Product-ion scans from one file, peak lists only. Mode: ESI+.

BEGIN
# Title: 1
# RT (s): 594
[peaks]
    667.000  300
    667.200  999
    669.200  899
    675.200  300
    691.000  599
    691.271  899
    691.600  599
    692.800  500
    695.300  300
    715.000  300
    719.000  300
    719.200  300
    723.200  300
    739.200  300
END

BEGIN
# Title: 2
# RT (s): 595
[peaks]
    644.000  333
    707.400  333
    715.400  666
    770.600  666
    776.800  333
    789.600  333
    817.800  999
    871.200  333
    873.200  333
    873.600  666
    874.700  333
    896.800  666
    927.400  999
    929.200  666
END

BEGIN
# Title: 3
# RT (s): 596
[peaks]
    685.200  333
    726.800  222
    748.400  222
    748.800  444
    749.000  999
    749.291  666
    750.000  222
    763.200  333
    774.800  444
    775.000  222
    775.267  222
    802.800  222
    805.800  222
    840.000  333
END

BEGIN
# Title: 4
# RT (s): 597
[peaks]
    601.400  500
    636.000  500
    747.400  500
    751.000  500
    751.200  999
    752.333  500
    780.000  500
    872.800  500
    873.400  500
    875.700  500
    897.333  500
    919.600  500
    926.200  500
    944.600  500
END

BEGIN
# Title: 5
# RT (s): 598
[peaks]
    747.400  222
    752.800  333
    753.000  777
    753.280  999
    753.700  222
    754.000  333
    779.000  333
    779.200  777
    779.600  222
    781.000  555
    781.257  555
    781.800  444
    807.000  333
    898.800  444
END

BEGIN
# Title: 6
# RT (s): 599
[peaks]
    639.000  999
    675.800  666
    729.200  666
    754.800  666
    782.400  999
    876.600  666
    899.333  666
    899.600  666
    900.600  666
    901.400  666
    914.600  666
    916.000  999
    917.200  999
    948.800  999
END

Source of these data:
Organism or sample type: Homo sapiens
Mass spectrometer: ABI Sciex 4000 QTrap
Setting: in vivo xenograft in mice
Dose: 5 mg/kg three times per week
Method: direct infusion, QTrap 4000, MPIS
Strain: MM.1S
Material: subcutaneous tumor
Treatment: BMS309403 (FABP4 inhibitor)
Time: 32 days
Study: MM.1S Myeloma tumor cells and tumors made by subcutaneously injecting 1M Luc+/GFP+ MM.1S cells treated with 50 μM BMS309403 and Vehicle (PBS with a matched concentration of 5% DMSO)
